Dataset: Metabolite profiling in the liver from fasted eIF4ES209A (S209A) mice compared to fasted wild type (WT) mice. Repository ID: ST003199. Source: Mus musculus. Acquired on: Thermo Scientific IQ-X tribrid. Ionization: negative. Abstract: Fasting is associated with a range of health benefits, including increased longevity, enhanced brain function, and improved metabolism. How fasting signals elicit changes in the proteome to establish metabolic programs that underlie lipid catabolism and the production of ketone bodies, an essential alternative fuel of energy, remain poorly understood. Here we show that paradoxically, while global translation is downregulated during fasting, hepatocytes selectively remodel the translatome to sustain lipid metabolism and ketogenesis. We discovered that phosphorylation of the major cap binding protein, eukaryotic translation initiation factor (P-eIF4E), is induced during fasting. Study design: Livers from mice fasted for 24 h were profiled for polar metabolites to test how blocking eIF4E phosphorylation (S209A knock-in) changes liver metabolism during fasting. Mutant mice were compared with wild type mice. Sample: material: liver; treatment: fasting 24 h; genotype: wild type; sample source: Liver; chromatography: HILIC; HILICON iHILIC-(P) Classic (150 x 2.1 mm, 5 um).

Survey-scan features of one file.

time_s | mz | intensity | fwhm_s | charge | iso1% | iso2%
245 | 121.041 | 7.4e4 | 123 | - | - | -
245 | 371.149 | 4.6e4 | 8 | - | - | -
245 | 74.991 | 4.3e4 | 34 | - | - | -
245 | 349.162 | 4.1e4 | 16 | 1 | 14 | -
245 | 321.130 | 4.0e4 | 6 | - | - | -
245 | 142.051 | 3.8e4 | 12 | - | - | -
245 | 157.123 | 2.7e4 | 45 | - | - | -
245 | 72.993 | 2.6e4 | 14 | - | - | -
245 | 172.062 | 2.2e4 | 14 | - | - | -
245 | 116.960 | 2.1e4 | 20 | - | - | -
245 | 187.061 | 1.8e4 | 43 | - | - | -
245 | 241.072 | 1.7e4 | 36 | - | - | -
245 | 163.061 | 1.7e4 | 14 | - | - | -
245 | 206.047 | 1.5e4 | 11 | - | - | -
245 | 144.030 | 1.5e4 | 12 | - | - | -
245 | 166.058 | 1.5e4 | 20 | - | - | -
245 | 110.036 | 1.4e4 | 39 | - | - | -
245 | 135.066 | 1.4e4 | 11 | - | - | -
245 | 156.067 | 1.4e4 | 50 | - | - | -
245 | 155.035 | 1.3e4 | 46 | - | - | -
245 | 138.017 | 1.3e4 | 9 | - | - | -
245 | 334.078 | 1.3e4 | 6 | - | - | -
245 | 211.061 | 1.2e4 | 40 | - | - | -
245 | 127.040 | 1.1e4 | 29 | - | - | -
245 | 120.067 | 1.1e4 | 14 | - | - | -
245 | 162.982 | 1.0e4 | 51 | - | - | -
245 | 166.062 | 9.3e3 | 12 | - | - | -
245 | 94.001 | 8.4e3 | 34 | - | - | -
245 | 193.072 | 8.3e3 | 12 | - | - | -
246 | 93.001 | 1.2e5 | 46 | - | - | -
246 | 137.941 | 7.1e4 | 50 | - | - | -
246 | 162.023 | 6.7e4 | 9 | 1 | 7 | -
246 | 173.046 | 3.1e4 | 42 | - | - | -
246 | 154.087 | 2.9e4 | 39 | - | - | -
246 | 76.970 | 2.7e4 | 28 | - | - | -
246 | 90.010 | 2.7e4 | 50 | - | - | -
246 | 259.987 | 2.3e4 | 8 | - | - | -
246 | 185.046 | 2.1e4 | 46 | - | - | -
246 | 101.061 | 2.0e4 | 119 | - | - | -
246 | 122.072 | 2.0e4 | 43 | - | - | -
246 | 109.942 | 1.8e4 | 45 | - | - | -
246 | 190.965 | 1.2e4 | 9 | - | - | -
246 | 574.280 | 1.2e4 | 11 | - | - | -
246 | 170.082 | 1.2e4 | 43 | - | - | -
246 | 216.830 | 1.2e4 | 32 | - | - | -
246 | 166.061 | 1.2e4 | 14 | - | - | -
246 | 225.113 | 9.9e3 | 12 | - | - | -
246 | 165.056 | 9.9e3 | 53 | - | - | -
246 | 111.045 | 9.2e3 | 51 | - | - | -
246 | 152.072 | 9.1e3 | 50 | - | - | -
246 | 161.058 | 8.8e3 | 6 | - | - | -
246 | 522.213 | 8.6e3 | 12 | - | - | -
248 | 128.035 | 1.4e5 | 11 | 1 | 6 | -
248 | 478.025 | 6.7e4 | 9 | 1 | 22 | 68
248 | 196.134 | 6.5e4 | 9 | - | - | -
248 | 146.046 | 5.9e4 | 9 | - | - | -
248 | 159.030 | 4.7e4 | 9 | - | - | -
248 | 115.040 | 4.2e4 | 14 | - | - | -
248 | 217.083 | 2.7e4 | 11 | - | - | -
248 | 85.004 | 2.5e4 | 31 | - | - | -
248 | 240.124 | 2.5e4 | 9 | - | - | -
248 | 115.076 | 2.2e4 | 124 | - | - | -
248 | 84.045 | 1.8e4 | 17 | - | - | -
248 | 94.030 | 1.2e4 | 29 | - | - | -
248 | 143.108 | 1.1e4 | 121 | - | - | -
248 | 145.062 | 1.1e4 | 12 | - | - | -
248 | 482.019 | 8.8e3 | 9 | - | - | -
249 | 122.976 | 1.0e5 | 42 | - | - | -
249 | 137.036 | 6.3e4 | 12 | - | - | -
249 | 324.094 | 4.9e4 | 9 | 1 | 12 | -
249 | 135.971 | 2.0e4 | 45 | - | - | -
249 | 223.046 | 1.5e4 | 8 | - | - | -
249 | 479.152 | 1.4e4 | 6 | - | - | -
249 | 403.099 | 9.8e3 | 6 | - | - | -
251 | 147.030 | 1.2e5 | 17 | 1 | 6 | -
251 | 350.109 | 8.7e4 | 12 | 1 | 16 | -
251 | 206.082 | 8.1e4 | 11 | 1 | 11 | -
251 | 570.194 | 7.2e4 | 9 | 1 | 29 | -
251 | 171.052 | 6.2e4 | 9 | - | - | -
251 | 170.997 | 5.2e4 | 19 | - | - | -
251 | 112.015 | 5.2e4 | 9 | - | - | -
251 | 379.172 | 4.8e4 | 12 | 1 | 20 | -
251 | 282.135 | 4.7e4 | 11 | 1 | 16 | -
251 | 96.020 | 3.1e4 | 9 | - | - | -
251 | 195.051 | 2.7e4 | 40 | - | - | -
251 | 161.009 | 2.5e4 | 15 | - | - | -
251 | 413.156 | 2.4e4 | 12 | - | - | -
251 | 333.058 | 1.9e4 | 11 | - | - | -
251 | 186.092 | 1.4e4 | 11 | - | - | -
251 | 189.004 | 1.4e4 | 19 | - | - | -
253 | 306.058 | 1.4e5 | 11 | 1 | 12 | -
253 | 235.039 | 1.0e5 | 9 | 1 | 8 | -
253 | 131.010 | 4.4e4 | 9 | - | - | -
253 | 233.093 | 3.0e4 | 11 | 2 | 31 | -
253 | 229.083 | 2.3e4 | 14 | - | - | -
253 | 308.050 | 2.2e4 | 14 | - | - | -
253 | 467.192 | 2.0e4 | 12 | 1 | 28 | -
253 | 375.079 | 1.9e4 | 8 | - | - | -
253 | 164.058 | 1.3e4 | 9 | - | - | -
253 | 292.062 | 1.3e4 | 8 | - | - | -
254 | 111.023 | 1.1e5 | 8 | - | - | -
254 | 265.044 | 8.1e4 | 14 | 1 | 10 | -
254 | 243.074 | 6.7e4 | 8 | - | - | -
254 | 243.077 | 5.8e4 | 11 | - | - | -
254 | 244.060 | 5.1e4 | 9 | - | - | -
254 | 153.031 | 4.9e4 | 11 | - | - | -
254 | 251.079 | 4.8e4 | 8 | - | - | -
254 | 111.024 | 4.7e4 | 11 | - | - | -
254 | 230.115 | 3.9e4 | 11 | - | - | -
254 | 342.988 | 3.6e4 | 9 | - | - | -
254 | 111.017 | 3.0e4 | 8 | - | - | -
254 | 243.081 | 2.3e4 | 11 | - | - | -
254 | 248.150 | 2.2e4 | 11 | - | - | -
254 | 111.026 | 1.9e4 | 9 | - | - | -
254 | 129.024 | 1.8e4 | 19 | - | - | -
254 | 74.026 | 1.8e4 | 6 | - | - | -
254 | 96.960 | 1.7e4 | 37 | - | - | -
254 | 243.086 | 1.6e4 | 19 | - | - | -
254 | 216.854 | 1.5e4 | 14 | - | - | -
254 | 182.046 | 1.5e4 | 14 | - | - | -
254 | 481.194 | 1.4e4 | 12 | - | - | -
254 | 244.040 | 1.2e4 | 8 | - | - | -
254 | 132.030 | 1.2e4 | 12 | - | - | -
254 | 72.045 | 1.2e4 | 9 | - | - | -
254 | 303.084 | 1.2e4 | 11 | - | - | -
254 | 99.926 | 1.2e4 | 26 | - | - | -
254 | 289.068 | 1.0e4 | 11 | - | - | -
254 | 100.004 | 9.9e3 | 37 | - | - | -
254 | 333.094 | 9.2e3 | 8 | - | - | -
254 | 382.087 | 9.1e3 | 8 | - | - | -
254 | 151.007 | 8.9e3 | 9 | - | - | -
256 | 110.025 | 1.6e5 | 11 | 1 | 12 | -
256 | 360.105 | 1.4e5 | 8 | 1 | 15 | -
256 | 263.077 | 1.4e5 | 11 | 1 | 9 | -
256 | 172.098 | 1.3e5 | 11 | 1 | 10 | -
256 | 536.210 | 1.2e5 | 9 | 1 | 25 | -
256 | 192.034 | 6.7e4 | 8 | - | - | -
256 | 271.057 | 6.6e4 | 11 | 1 | 13 | -
256 | 152.035 | 6.3e4 | 11 | - | - | -
256 | 509.114 | 5.4e4 | 9 | 1 | 21 | -
256 | 341.039 | 4.7e4 | 11 | - | - | -
256 | 140.035 | 4.1e4 | 11 | - | - | -
256 | 194.906 | 3.4e4 | 11 | - | - | -
256 | 507.147 | 3.3e4 | 9 | - | - | -
256 | 112.017 | 3.2e4 | 9 | - | - | -
256 | 117.929 | 2.5e4 | 14 | - | - | -
256 | 720.202 | 2.2e4 | 9 | 1 | 29 | -
256 | 665.238 | 2.0e4 | 12 | 1 | 28 | -
256 | 495.118 | 2.0e4 | 11 | - | - | -
256 | 281.018 | 2.0e4 | 14 | - | - | -
256 | 525.088 | 1.9e4 | 9 | - | - | -
256 | 122.025 | 1.7e4 | 28 | - | - | -
256 | 188.093 | 1.4e4 | 42 | - | - | -
256 | 436.103 | 1.2e4 | 6 | - | - | -
256 | 225.052 | 1.1e4 | 9 | - | - | -
256 | 360.998 | 9.8e3 | 9 | - | - | -
256 | 186.518 | 9.7e3 | 9 | - | - | -
256 | 152.108 | 9.2e3 | 9 | - | - | -
256 | 225.088 | 9.1e3 | 11 | - | - | -
256 | 195.008 | 8.6e3 | 6 | - | - | -
257 | 130.087 | 1.4e5 | 12 | 1 | 6 | -
257 | 425.125 | 8.5e4 | 11 | 1 | 18 | -
257 | 243.043 | 1.6e4 | 8 | - | - | -
257 | 325.044 | 1.5e4 | 8 | - | - | -
257 | 129.015 | 1.4e4 | 12 | - | - | -
257 | 399.079 | 1.1e4 | 9 | - | - | -
257 | 203.009 | 1.1e4 | 8 | - | - | -
257 | 285.073 | 9.8e3 | 9 | - | - | -
257 | 503.228 | 9.3e3 | 11 | - | - | -
259 | 85.030 | 1.5e5 | 12 | 1 | 4 | -
259 | 371.105 | 1.1e5 | 9 | - | - | -
259 | 202.109 | 5.7e4 | 11 | - | - | -
259 | 435.089 | 3.0e4 | 11 | - | - | -
259 | 132.868 | 2.5e4 | 9 | - | - | -
259 | 134.865 | 1.9e4 | 6 | - | - | -
259 | 287.008 | 1.6e4 | 9 | - | - | -
259 | 244.119 | 1.1e4 | 28 | - | - | -
259 | 223.798 | 1.1e4 | 9 | - | - | -
259 | 215.023 | 1.1e4 | 15 | - | - | -
259 | 413.168 | 8.6e3 | 9 | - | - | -
260 | 134.895 | 9.4e4 | 28 | - | - | -
260 | 245.078 | 4.1e4 | 8 | 1 | 10 | -
260 | 136.892 | 3.2e4 | 28 | - | - | -
260 | 462.192 | 2.2e4 | 17 | - | - | -
260 | 98.967 | 1.8e4 | 9 | - | - | -
260 | 135.895 | 1.2e4 | 26 | - | - | -
260 | 281.114 | 1.2e4 | 14 | - | - | -
260 | 191.028 | 1.1e4 | 14 | - | - | -
260 | 296.100 | 1.1e4 | 6 | - | - | -
260 | 249.008 | 9.1e3 | 8 | - | - | -
262 | 159.078 | 2.2e4 | 11 | - | - | -
262 | 390.134 | 1.5e4 | 19 | - | - | -
262 | 420.199 | 1.1e4 | 19 | - | - | -
262 | 383.047 | 1.1e4 | 8 | - | - | -
263 | 124.985 | 2.9e4 | 11 | - | - | -
263 | 124.998 | 2.1e4 | 11 | - | - | -
263 | 379.101 | 1.1e4 | 8 | - | - | -
263 | 299.008 | 9.6e3 | 8 | - | - | -
263 | 843.558 | 8.7e3 | 31 | - | - | -
265 | 317.019 | 1.0e5 | 6 | - | - | -
265 | 514.284 | 7.1e4 | 36 | 1 | 29 | -
265 | 336.079 | 5.9e4 | 11 | - | - | -
265 | 124.996 | 5.9e4 | 9 | - | - | -
265 | 272.972 | 3.6e4 | 8 | - | - | -
265 | 135.036 | 2.1e4 | 8 | - | - | -
265 | 293.052 | 1.7e4 | 8 | - | - | -
265 | 283.012 | 1.5e4 | 8 | - | - | -
265 | 497.103 | 1.5e4 | 6 | - | - | -
265 | 512.269 | 1.4e4 | 40 | - | - | -
265 | 476.108 | 1.0e4 | 6 | - | - | -
266 | 129.039 | 1.4e5 | 5 | 1 | 7 | -
266 | 315.003 | 5.5e4 | 9 | 1 | 10 | -
266 | 346.119 | 5.4e4 | 9 | 1 | 15 | -
266 | 125.991 | 5.4e4 | 11 | - | - | -
266 | 157.013 | 5.1e4 | 9 | - | - | -
266 | 274.076 | 4.4e4 | 11 | 1 | 15 | -
266 | 411.109 | 3.3e4 | 11 | 1 | 23 | -
266 | 537.108 | 2.2e4 | 8 | - | - | -
266 | 164.078 | 2.0e4 | 9 | - | - | -
266 | 418.139 | 1.9e4 | 9 | - | - | -
266 | 556.326 | 1.6e4 | 20 | - | - | -
266 | 172.987 | 9.0e3 | 8 | - | - | -
268 | 79.957 | 1.5e5 | 12 | - | - | -
268 | 92.025 | 8.1e4 | 9 | - | - | -
268 | 195.045 | 5.6e4 | 11 | - | - | -
268 | 73.029 | 4.9e4 | 11 | - | - | -
268 | 136.028 | 4.6e4 | 9 | - | - | -
268 | 106.981 | 4.5e4 | 11 | - | - | -
268 | 124.986 | 4.0e4 | 11 | - | - | -
268 | 286.056 | 3.5e4 | 8 | - | - | -
268 | 124.987 | 3.2e4 | 9 | - | - | -
268 | 264.074 | 3.0e4 | 6 | - | - | -
268 | 235.073 | 2.4e4 | 9 | - | - | -
268 | 276.016 | 2.4e4 | 6 | - | - | -
268 | 282.098 | 2.4e4 | 39 | 1 | 18 | -
268 | 72.009 | 1.9e4 | 6 | - | - | -
268 | 357.098 | 1.9e4 | 6 | - | - | -
268 | 165.069 | 1.5e4 | 8 | - | - | -
268 | 215.104 | 1.1e4 | 25 | - | - | -
268 | 728.153 | 9.5e3 | 11 | - | - | -
268 | 234.956 | 9.0e3 | 6 | - | - | -
270 | 128.041 | 6.6e4 | 12 | - | - | -
270 | 129.032 | 3.1e4 | 11 | - | - | -
270 | 347.135 | 1.3e4 | 12 | - | - | -
270 | 190.051 | 1.0e4 | 9 | - | - | -
271 | 339.123 | 9.1e4 | 9 | 1 | 14 | -
271 | 279.060 | 8.9e4 | 8 | 1 | 8 | -
271 | 525.665 | 8.3e4 | 17 | 2 | 55 | -
271 | 372.105 | 7.9e4 | 12 | 1 | 16 | -
271 | 328.045 | 7.0e4 | 9 | 1 | 13 | -
271 | 130.040 | 6.1e4 | 12 | - | - | -
271 | 226.083 | 1.7e4 | 8 | - | - | -
271 | 257.140 | 1.3e4 | 11 | - | - | -
271 | 295.034 | 1.3e4 | 8 | - | - | -
271 | 475.161 | 8.9e3 | 6 | - | - | -
273 | 126.020 | 1.3e5 | 9 | 1 | 4 | 15
273 | 513.665 | 7.6e4 | 19 | 2 | 45 | -
273 | 227.961 | 6.1e4 | 11 | - | - | -
273 | 128.039 | 5.3e4 | 12 | - | - | -
273 | 82.030 | 3.9e4 | 15 | - | - | -
273 | 514.672 | 3.9e4 | 19 | 2 | 50 | -
273 | 150.017 | 3.7e4 | 11 | - | - | -
273 | 196.029 | 3.5e4 | 9 | - | - | -
273 | 257.078 | 2.7e4 | 8 | - | - | -
273 | 302.052 | 2.6e4 | 12 | - | - | -
273 | 176.057 | 2.4e4 | 9 | - | - | -
273 | 393.085 | 2.0e4 | 9 | - | - | -
273 | 300.010 | 1.9e4 | 11 | - | - | -
273 | 388.100 | 1.2e4 | 9 | - | - | -
273 | 537.665 | 1.2e4 | 17 | - | - | -
273 | 236.060 | 1.0e4 | 8 | - | - | -
273 | 267.074 | 9.7e3 | 8 | - | - | -
274 | 101.024 | 1.4e5 | 16 | 1 | 5 | -
274 | 161.046 | 1.2e5 | 12 | 1 | 8 | -
274 | 113.025 | 6.2e4 | 11 | - | - | -
274 | 182.013 | 6.1e4 | 9 | - | - | -
274 | 220.029 | 5.5e4 | 8 | - | - | -
274 | 236.078 | 5.5e4 | 11 | - | - | -
274 | 229.048 | 2.1e4 | 8 | - | - | -
274 | 253.093 | 2.0e4 | 9 | - | - | -
274 | 302.136 | 1.8e4 | 8 | - | - | -
274 | 159.030 | 1.5e4 | 11 | - | - | -
274 | 525.161 | 1.4e4 | 19 | - | - | -
274 | 128.044 | 1.3e4 | 12 | - | - | -
274 | 292.997 | 1.2e4 | 8 | - | - | -
274 | 216.051 | 1.2e4 | 8 | - | - | -
274 | 296.114 | 1.1e4 | 23 | - | - | -
274 | 135.066 | 9.1e3 | 9 | - | - | -
276 | 349.162 | 1.4e5 | 9 | 1 | 14 | -
276 | 230.115 | 4.4e4 | 9 | - | - | -
276 | 478.187 | 4.3e4 | 9 | 1 | 20 | -
276 | 170.997 | 4.1e4 | 31 | - | - | -
276 | 253.050 | 3.3e4 | 9 | - | - | -
276 | 317.126 | 2.2e4 | 12 | - | - | -
276 | 219.021 | 1.9e4 | 8 | - | - | -
276 | 218.013 | 1.5e4 | 8 | - | - | -
276 | 190.072 | 1.3e4 | 9 | - | - | -
276 | 192.991 | 9.6e3 | 9 | - | - | -
277 | 189.088 | 1.1e5 | 11 | 1 | 8 | -
277 | 254.698 | 8.5e4 | 23 | 3 | 26 | -
277 | 176.002 | 4.5e4 | 9 | - | - | -
277 | 501.665 | 2.9e4 | 19 | 2 | 45 | -
277 | 322.114 | 2.6e4 | 9 | - | - | -
277 | 344.036 | 2.4e4 | 22 | 2 | 24 | -
277 | 132.868 | 1.9e4 | 16 | - | - | -
277 | 262.093 | 1.6e4 | 9 | - | - | -
277 | 134.865 | 1.4e4 | 16 | - | - | -
277 | 137.024 | 1.3e4 | 11 | - | - | -
277 | 513.161 | 1.2e4 | 16 | - | - | -
277 | 216.830 | 1.1e4 | 23 | - | - | -
277 | 267.110 | 8.4e3 | 6 | - | - | -
279 | 360.072 | 1.4e5 | 9 | 1 | 13 | -
279 | 204.088 | 5.5e4 | 9 | - | - | -
279 | 224.093 | 3.0e4 | 9 | - | - | -
279 | 214.833 | 2.6e4 | 25 | - | - | -
279 | 243.124 | 2.2e4 | 13 | - | - | -
279 | 500.657 | 1.8e4 | 14 | 2 | 46 | -
279 | 154.062 | 1.7e4 | 11 | - | - | -
279 | 173.082 | 1.4e4 | 17 | - | - | -
279 | 295.998 | 1.4e4 | 8 | - | - | -
279 | 110.072 | 1.2e4 | 8 | - | - | -
279 | 185.112 | 9.3e3 | 68 | - | - | -
279 | 252.110 | 9.2e3 | 8 | - | - | -
279 | 240.088 | 9.1e3 | 37 | - | - | -
279 | 198.114 | 8.3e3 | 14 | - | - | -
280 | 130.051 | 5.0e4 | 11 | - | - | -
280 | 212.835 | 2.5e4 | 22 | - | - | -
280 | 213.113 | 2.3e4 | 11 | - | - | -
280 | 152.535 | 1.8e4 | 71 | - | - | -
280 | 92.022 | 1.7e4 | 70 | - | - | -
280 | 167.035 | 1.1e4 | 9 | - | - | -
280 | 487.649 | 1.0e4 | 13 | 2 | 48 | -
280 | 177.077 | 1.0e4 | 8 | - | - | -
280 | 199.072 | 9.6e3 | 8 | - | - | -
280 | 379.172 | 8.8e3 | 8 | - | - | -
282 | 173.057 | 1.1e5 | 13 | 1 | 9 | -
282 | 288.966 | 1.7e4 | 8 | - | - | -
282 | 349.081 | 1.6e4 | 9 | - | - | -
282 | 174.017 | 1.6e4 | 9 | - | - | -
282 | 404.150 | 1.6e4 | 14 | - | - | -
282 | 235.170 | 1.5e4 | 70 | - | - | -
282 | 93.019 | 1.1e4 | 70 | - | - | -
282 | 976.305 | 1.0e4 | 9 | - | - | -
282 | 223.798 | 9.6e3 | 22 | - | - | -
282 | 238.075 | 8.8e3 | 13 | - | - | -
284 | 91.030 | 9.7e4 | 25 | - | - | -
284 | 160.061 | 6.4e4 | 9 | - | - | -
284 | 308.125 | 1.8e4 | 11 | - | - | -
284 | 166.061 | 1.1e4 | 17 | - | - | -
284 | 103.043 | 9.9e3 | 13 | - | - | -
284 | 250.109 | 9.1e3 | 11 | - | - | -
284 | 308.058 | 8.8e3 | 19 | - | - | -
285 | 116.035 | 1.3e5 | 9 | 1 | 4 | -
285 | 74.025 | 1.2e5 | 14 | - | - | -
285 | 98.025 | 1.1e5 | 70 | 1 | 5 | -
285 | 125.900 | 5.3e4 | 23 | - | - | -
285 | 168.050 | 3.9e4 | 65 | - | - | -
285 | 93.035 | 2.5e4 | 68 | - | - | -
285 | 104.035 | 2.1e4 | 9 | - | - | -
285 | 216.015 | 2.0e4 | 62 | - | - | -
285 | 377.142 | 1.9e4 | 14 | - | - | -
285 | 72.993 | 1.6e4 | 22 | - | - | -
285 | 206.047 | 1.6e4 | 14 | - | - | -
285 | 208.073 | 1.6e4 | 9 | - | - | -
285 | 84.045 | 1.4e4 | 11 | - | - | -
285 | 357.134 | 9.4e3 | 6 | - | - | -
285 | 421.122 | 8.5e3 | 8 | - | - | -
285 | 220.065 | 8.4e3 | 8 | - | - | -
287 | 123.902 | 1.2e5 | 25 | - | - | -
287 | 167.058 | 4.3e4 | 65 | 1 | 12 | -
287 | 276.047 | 2.7e4 | 19 | 2 | 24 | -
287 | 212.075 | 2.5e4 | 70 | - | - | -
287 | 105.936 | 1.9e4 | 25 | - | - | -
287 | 244.094 | 1.8e4 | 8 | - | - | -
287 | 127.897 | 1.8e4 | 23 | - | - | -
287 | 430.165 | 1.4e4 | 13 | - | - | -
287 | 226.083 | 1.3e4 | 8 | - | - | -
287 | 460.176 | 1.1e4 | 12 | - | - | -
287 | 162.042 | 9.1e3 | 6 | - | - | -
287 | 107.934 | 8.4e3 | 26 | - | - | -
288 | 283.068 | 1.4e5 | 9 | 1 | 9 | -
288 | 219.099 | 3.2e4 | 14 | - | - | -
288 | 294.077 | 2.9e4 | 9 | - | - | -
288 | 212.996 | 2.0e4 | 8 | - | - | -
288 | 169.006 | 1.8e4 | 9 | - | - | -
288 | 139.051 | 1.7e4 | 11 | - | - | -
288 | 194.906 | 1.3e4 | 31 | - | - | -
288 | 415.183 | 1.3e4 | 9 | - | - | -
288 | 700.157 | 1.3e4 | 14 | - | - | -
290 | 114.936 | 8.4e4 | 30 | - | - | -
290 | 116.935 | 3.9e4 | 26 | - | - | -
291 | 320.092 | 7.0e4 | 12 | 1 | 11 | -
291 | 143.035 | 6.2e4 | 31 | 1 | 7 | -
291 | 209.054 | 4.0e4 | 11 | - | - | -
291 | 100.053 | 3.8e4 | 14 | - | - | -
291 | 398.160 | 3.5e4 | 11 | - | - | -
291 | 187.082 | 2.8e4 | 9 | - | - | -
291 | 568.177 | 2.4e4 | 12 | 1 | 22 | -
291 | 187.080 | 2.3e4 | 11 | - | - | -
291 | 223.046 | 1.8e4 | 9 | - | - | -
